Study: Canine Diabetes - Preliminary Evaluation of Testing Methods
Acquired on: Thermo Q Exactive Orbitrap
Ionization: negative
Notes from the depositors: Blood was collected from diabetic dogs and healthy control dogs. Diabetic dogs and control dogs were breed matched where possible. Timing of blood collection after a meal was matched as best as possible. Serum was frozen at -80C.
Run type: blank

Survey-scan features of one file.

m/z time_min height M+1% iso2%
247.1185 8.33 4.9e4 - -
92.9276 8.34 6.6e4 - -
94.9247 8.37 4.3e4 - -
93.0074 8.37 8.8e4 - -
98.0244 8.38 6.3e4 - -
84.0086 8.40 5.2e4 - -
95.0248 8.40 2.3e4 - -
94.9247 8.41 4.7e4 - -
93.0074 8.42 8.3e4 - -
98.0244 8.42 6.4e4 - -
130.9837 8.42 1.9e4 - -
187.0976 8.44 3.3e4 10 -
96.0087 8.45 2.5e4 - -
93.0074 8.45 9.0e4 - -
94.9247 8.46 4.4e4 - -
93.0074 8.48 8.2e4 - -
92.9276 8.49 6.9e4 - -
361.2230 8.50 6.2e4 22 -
481.2650 8.50 2.2e4 - -
92.9745 8.53 3.1e4 - -
92.9275 8.54 5.9e4 - -
93.0074 8.54 8.9e4 - -
121.0295 8.55 1.1e5 - -
92.9745 8.56 3.0e4 - -
94.9247 8.56 4.7e4 - -
257.0340 8.56 2.4e4 - -
195.0637 8.57 9.6e4 9 -
96.9598 8.57 5.5e4 - -
88.0036 8.60 1.1e5 - -
92.9275 8.60 6.4e4 - -
92.0249 8.60 1.1e5 - -
168.9893 8.61 1.2e5 - -
93.0074 8.61 8.6e4 - -
92.9745 8.61 3.0e4 - -
212.9791 8.62 1.1e5 - -
94.9247 8.62 4.6e4 - -
180.8996 8.63 1.3e5 - -
93.0074 8.63 9.0e4 - -
178.9489 8.63 7.7e4 - -
175.0974 8.63 7.0e4 11 -
133.9680 8.63 5.3e4 - -
361.2230 8.64 9.9e4 22 -
93.0074 8.65 8.8e4 - -
98.0244 8.66 6.2e4 - -
91.0261 8.67 3.5e4 - -
88.0036 8.67 1.1e5 - -
93.0074 8.67 9.8e4 - -
92.9275 8.68 6.4e4 - -
92.9275 8.70 6.4e4 - -
232.9145 8.70 6.5e4 - -
429.2100 8.71 2.2e4 - -
91.0295 8.71 1.9e4 - -
145.0869 8.72 2.7e4 - -
98.0244 8.72 5.9e4 - -
217.1081 8.73 4.7e4 12 -
261.1343 8.73 2.5e4 - -
228.9938 8.74 4.8e4 6 -
78.9585 8.74 1.9e4 - -
187.0975 8.75 3.1e4 - -
481.2651 8.75 2.6e4 30 -
98.0244 8.76 6.1e4 4 -
157.0870 8.76 3.2e4 - -
127.0764 8.76 3.5e4 - -
98.0244 8.78 5.7e4 - -
239.0536 8.78 2.6e4 - -
154.8985 8.81 5.2e4 - -
481.2655 8.81 2.5e4 27 -
94.9247 8.81 5.0e4 - -
98.0244 8.82 5.4e4 - -
305.1604 8.82 1.9e4 - -
93.0074 8.83 9.1e4 - -
92.9745 8.83 3.3e4 - -
94.9247 8.86 4.5e4 - -
90.9809 8.86 3.6e4 - -
93.0074 8.87 8.8e4 - -
201.1132 8.87 4.6e4 7 -
259.1185 8.87 2.3e4 - -
261.1342 8.89 1.1e5 13 -
82.9714 8.89 7.2e4 - -
93.0074 8.89 9.6e4 - -
99.0085 8.91 2.4e4 - -
92.9275 8.91 6.1e4 - -
361.2230 8.92 1.1e5 16 -
93.0074 8.94 8.5e4 - -
92.9275 8.94 5.9e4 - -
93.0074 8.97 8.8e4 - -
304.9138 8.98 8.2e4 - -
231.1236 9.00 3.4e4 - -
185.0817 9.00 1.9e4 - -
429.2104 9.02 2.4e4 - -
173.0820 9.03 4.8e4 - -
94.9247 9.03 4.7e4 - -
93.0074 9.04 9.3e4 - -
100.9606 9.04 3.1e4 - -
98.0244 9.06 5.5e4 - -
93.0074 9.07 9.5e4 - -
92.9276 9.07 6.7e4 - -
149.0243 9.09 4.5e4 - -
93.0074 9.09 8.8e4 - -
91.0295 9.10 1.9e4 - -
93.0074 9.14 9.7e4 - -
92.9275 9.14 6.3e4 - -
94.9247 9.15 4.7e4 - -
101.0241 9.18 4.2e4 - -
148.9497 9.20 2.0e4 - -
93.0074 9.21 8.8e4 - -
253.1443 9.21 2.5e4 10 -
243.1235 9.22 9.3e4 12 -
92.9276 9.22 6.5e4 - -
271.0498 9.22 7.5e4 - -
125.0972 9.22 2.8e4 - -
287.0220 9.22 2.2e4 - -
223.0740 9.22 1.9e4 - -
277.0666 9.23 4.2e4 - -
159.1025 9.23 3.9e4 - -
92.0249 9.23 1.2e5 - -
160.9761 9.23 2.3e4 - -
143.0713 9.23 2.0e4 - -
98.0244 9.25 4.7e4 - -
93.0074 9.26 9.5e4 - -
93.0074 9.28 9.4e4 - -
145.0870 9.29 8.3e4 - -
84.9507 9.29 7.6e4 - -
234.9114 9.32 2.4e4 - -
92.9275 9.33 6.9e4 - -
98.0244 9.35 5.0e4 - -
91.0295 9.35 2.1e4 - -
88.0036 9.37 5.8e4 - -
243.1235 9.37 3.6e4 - -
93.0074 9.38 9.5e4 - -
92.9275 9.38 7.0e4 - -
96.9598 9.38 4.4e4 - -
199.0974 9.38 4.3e4 - -
98.0244 9.39 4.9e4 - -
94.9247 9.40 4.7e4 - -
93.0074 9.42 9.7e4 - -
92.9275 9.43 7.2e4 - -
91.0295 9.43 1.9e4 - -
98.0244 9.44 4.6e4 - -
173.0820 9.44 2.2e4 - -
214.1447 9.45 3.6e4 - -
159.9794 9.45 1.9e4 - -
92.9275 9.46 6.6e4 - -
343.2123 9.47 1.2e5 - -
169.0870 9.47 3.9e4 8 -
170.8709 9.49 1.0e5 - -
172.8677 9.49 6.2e4 - -
300.9019 9.49 2.4e4 - -
227.0924 9.49 8.5e4 14 -
372.9011 9.49 2.6e4 - -
344.2157 9.49 2.4e4 - -
99.0085 9.50 2.4e4 - -
126.8810 9.51 5.9e4 - -
98.0244 9.51 4.9e4 - -
93.0074 9.52 9.9e4 - -
326.9031 9.52 2.4e4 - -
90.9814 9.53 3.1e4 - -
92.9276 9.54 6.9e4 - -
243.1235 9.58 4.3e4 15 -
91.0295 9.59 2.6e4 - -
98.0244 9.63 4.5e4 - -
310.9308 9.64 7.3e4 8 -
343.2123 9.64 5.3e4 22 -
93.0075 9.65 9.6e4 - -
92.9275 9.65 6.6e4 - -
90.9802 9.67 3.8e4 - -
199.0974 9.68 2.8e4 - -
159.1026 9.69 1.3e5 9 -
237.1131 9.70 8.5e4 14 -
94.9247 9.70 4.8e4 - -
91.0295 9.70 2.6e4 - -
92.0249 9.70 1.3e5 - -
189.1131 9.70 4.8e4 - -
171.1027 9.72 4.5e4 - -
136.9097 9.72 4.5e4 - -
94.9247 9.74 4.8e4 - -
93.0074 9.76 9.8e4 - -
98.0244 9.77 4.9e4 - -
128.8780 9.77 3.7e4 - -
94.9247 9.78 4.9e4 - -
127.0764 9.82 3.5e4 - -
92.9275 9.84 6.7e4 - -
98.0244 9.85 4.8e4 - -
223.0949 9.85 4.2e4 - -
343.2124 9.87 7.5e4 19 -
100.9607 9.89 4.7e4 - -
228.9938 9.89 4.4e4 - -
92.9275 9.90 6.8e4 - -
93.0074 9.93 1.0e5 - -
343.2123 9.93 7.2e4 21 -
93.0074 9.96 1.0e5 - -
241.1079 9.96 6.2e4 15 -
137.0244 9.99 7.1e4 - -
98.0244 10.01 4.5e4 - -
92.9276 10.01 6.8e4 - -
228.1602 10.01 5.6e4 14 -
88.0036 10.01 4.4e4 - -
155.0714 10.02 3.5e4 - -
211.0975 10.04 2.4e4 - -
193.0902 10.04 2.4e4 - -
347.2436 10.06 1.2e5 22 -
93.0075 10.06 1.0e5 - -
94.9247 10.09 4.6e4 - -
253.1080 10.10 2.3e4 - -
92.9745 10.11 2.7e4 - -
96.9598 10.12 3.6e4 - -
93.0074 10.15 1.0e5 - -
98.0244 10.16 4.2e4 - -
91.0262 10.17 3.9e4 - -
99.0085 10.18 2.1e4 - -
533.1297 10.19 2.7e4 27 -
93.0075 10.22 9.3e4 - -
378.9180 10.23 2.7e4 - -
347.2437 10.24 9.4e4 21 -
159.1025 10.24 3.5e4 - -
181.0870 10.24 2.4e4 - -
213.1132 10.27 4.1e4 - -
90.9800 10.27 3.9e4 - -
92.9276 10.27 7.1e4 - -
93.0075 10.28 9.5e4 - -
155.0714 10.28 4.4e4 7 -
264.0124 10.28 3.6e4 - -
281.0026 10.28 2.4e4 - -
94.9247 10.30 4.3e4 - -
181.0008 10.31 2.2e4 - -
93.0075 10.33 9.7e4 - -
98.0244 10.33 4.4e4 - -
225.1131 10.34 3.4e4 15 -
94.9247 10.36 4.5e4 - -
98.0244 10.37 4.2e4 - -
449.2756 10.38 5.8e4 24 -
439.2470 10.38 3.0e4 26 41
201.1133 10.39 2.3e4 - -
211.0975 10.41 4.5e4 7 -
237.1108 10.44 2.4e4 - -
92.9276 10.44 6.8e4 - -
88.0036 10.45 4.3e4 - -
90.9816 10.45 3.7e4 - -
92.9745 10.45 2.8e4 - -
93.0075 10.46 9.9e4 - -
439.2468 10.47 1.2e5 23 33
517.2635 10.47 2.0e4 29 -
93.0075 10.47 9.4e4 - -
94.9247 10.48 4.6e4 - -
171.1027 10.49 1.9e4 - -
301.0717 10.51 3.9e4 24 -
92.9276 10.52 6.6e4 - -
329.2330 10.52 3.0e4 22 -
217.0634 10.53 4.4e4 13 34
310.1636 10.55 3.4e4 10 -
173.1182 10.55 8.4e4 12 -
93.0075 10.58 1.0e5 3 -
92.9275 10.58 6.3e4 - -
210.0407 10.58 4.3e4 15 -
517.2624 10.58 2.2e4 - -
439.2467 10.59 1.1e5 22 34
98.0244 10.59 4.8e4 - -
169.0870 10.64 8.0e4 11 -
267.0874 10.65 2.7e4 13 -
93.0075 10.67 1.0e5 - -
141.0922 10.70 3.5e4 8 -
93.0075 10.73 9.6e4 - -
227.1289 10.73 3.0e4 - -
94.9247 10.74 4.5e4 - -
225.1495 10.75 6.7e4 16 -
98.0244 10.81 4.2e4 - -
169.0870 10.83 5.9e4 11 -
489.1038 10.83 2.5e4 20 -
93.0074 10.85 9.9e4 - -
92.9276 10.87 7.2e4 - -
489.1038 10.89 1.9e4 35 -
93.0075 10.89 1.0e5 - -
187.1339 10.90 1.0e5 11 -
92.9745 10.92 2.5e4 - -
309.1706 10.93 5.0e4 20 -
243.9466 10.93 1.9e4 - -
83.0358 10.93 2.8e4 - -
129.8704 10.93 1.9e4 - -
144.9919 10.94 2.7e4 - -
93.0074 10.94 1.1e5 - -
98.0244 10.94 4.6e4 - -
429.1582 10.94 1.9e4 - -
170.9442 10.95 8.6e4 - -
92.9276 10.95 7.0e4 - -
218.9288 10.95 4.9e4 - -
387.1918 10.95 4.7e4 30 31
459.1911 10.95 4.4e4 29 -
465.2080 10.95 3.7e4 33 -
157.0119 10.95 2.2e4 - -
94.9247 10.95 4.7e4 - -
91.0296 10.95 4.5e4 - -
118.0411 10.96 1.9e4 - -
93.0075 10.96 9.4e4 - -
203.1289 10.97 3.8e4 8 -
93.0074 11.04 9.6e4 - -
114.9898 11.06 4.5e4 - -
187.1338 11.06 3.3e4 - -
238.9316 11.06 2.8e4 - -
93.0074 11.06 9.4e4 - -
441.2434 11.06 3.2e4 33 -
440.2504 11.06 2.3e4 - -
465.2077 11.07 3.3e4 30 -
375.2385 11.07 2.7e4 11 -
152.0354 11.07 2.6e4 - -
92.9745 11.07 2.5e4 - -
387.1920 11.07 4.1e4 18 40
459.1908 11.07 4.1e4 27 -
439.2467 11.08 9.4e4 - -
173.1181 11.08 3.7e4 8 -
102.9332 11.08 2.6e4 - -
127.8737 11.08 2.5e4 - -
403.2698 11.08 3.1e4 29 -
215.1649 11.09 2.8e4 - -
179.0712 11.10 9.6e4 - -
180.0797 11.10 4.0e4 - -
181.0874 11.12 2.3e4 - -
239.0596 11.15 9.5e4 15 11
237.0744 11.21 6.8e4 11 -
211.1340 11.21 3.0e4 - -
125.0972 11.21 7.6e4 - -
94.9247 11.21 4.7e4 - -
93.0075 11.25 1.1e5 - -
94.9805 11.25 2.9e4 - -
94.9247 11.28 4.6e4 - -
199.0975 11.29 4.5e4 7 -
280.1683 11.29 2.9e4 - -
96.0087 11.29 2.0e4 - -
290.1972 11.30 7.6e4 - -
187.1338 11.31 5.9e4 10 -
190.9475 11.33 3.5e4 - -
188.9515 11.34 5.0e4 - -
272.1866 11.34 1.9e4 - -
93.0074 11.36 1.0e5 - -
94.9247 11.37 4.6e4 - -
152.0354 11.37 3.5e4 - -
90.9333 11.38 2.9e4 - -
329.2332 11.39 1.1e5 19 -
221.0818 11.41 3.0e4 - -
93.0074 11.42 9.8e4 - -
98.0244 11.42 4.5e4 - -
264.1240 11.42 2.2e4 - -
190.0509 11.42 4.1e4 13 -
315.1813 11.43 5.3e4 16 -
90.9804 11.45 3.8e4 - -
93.0074 11.46 9.8e4 - -
155.1078 11.46 4.0e4 - -
248.9800 11.50 2.3e4 - -
183.1024 11.50 2.2e4 - -
265.1420 11.51 1.9e4 - -
93.0074 11.54 1.0e5 - -
331.2489 11.55 3.5e4 19 -
92.9745 11.55 2.3e4 - -
270.2073 11.56 2.5e4 11 -
201.1495 11.57 4.9e4 - -
85.0039 11.59 1.3e5 - -
93.0074 11.62 9.8e4 3 -
207.1026 11.63 5.5e4 - -
99.0085 11.63 1.9e4 - -
251.0923 11.64 5.4e4 - -
387.1918 11.64 3.0e4 22 -
459.1914 11.64 2.7e4 25 -
316.9476 11.64 2.6e4 - -
84.9507 11.64 1.1e5 - -
83.0358 11.65 2.6e4 - -
171.1027 11.65 2.0e4 - -
248.9603 11.65 1.2e5 - -
365.2096 11.65 9.5e4 20 35
190.8949 11.65 2.3e4 - -
253.1443 11.66 5.5e4 16 -
267.0660 11.66 3.8e4 14 -
127.8737 11.66 3.5e4 - -
237.1130 11.66 2.8e4 - -
465.2081 11.66 2.8e4 29 -
235.9260 11.66 2.1e4 - -
223.1337 11.66 2.0e4 - -
129.8705 11.67 2.2e4 - -
331.2495 11.70 5.6e4 24 -
93.0075 11.72 1.1e5 - -
94.9247 11.72 4.4e4 - -
90.9815 11.74 3.0e4 - -
311.1863 11.77 9.9e4 20 -
193.0869 11.77 5.4e4 12 -
94.9247 11.78 4.8e4 - -
93.0075 11.81 1.0e5 3 -
325.2018 11.81 5.0e4 21 -
253.1809 11.81 1.9e4 - -
85.0039 11.82 1.1e5 2 -
90.9333 11.82 4.2e4 - -
287.2226 11.84 1.9e4 - -
241.1443 11.85 1.9e4 - -
207.1388 11.85 1.1e5 11 -
88.9876 11.85 2.2e4 - -
201.9912 11.87 1.1e5 8 27
93.0074 11.88 1.0e5 - -
331.2490 11.89 5.6e4 19 -
307.1549 11.90 4.6e4 23 -
401.2937 11.92 1.9e4 - -
117.0193 11.93 4.1e4 - -
93.0074 11.94 1.1e5 - -
322.8864 11.95 2.1e4 - -
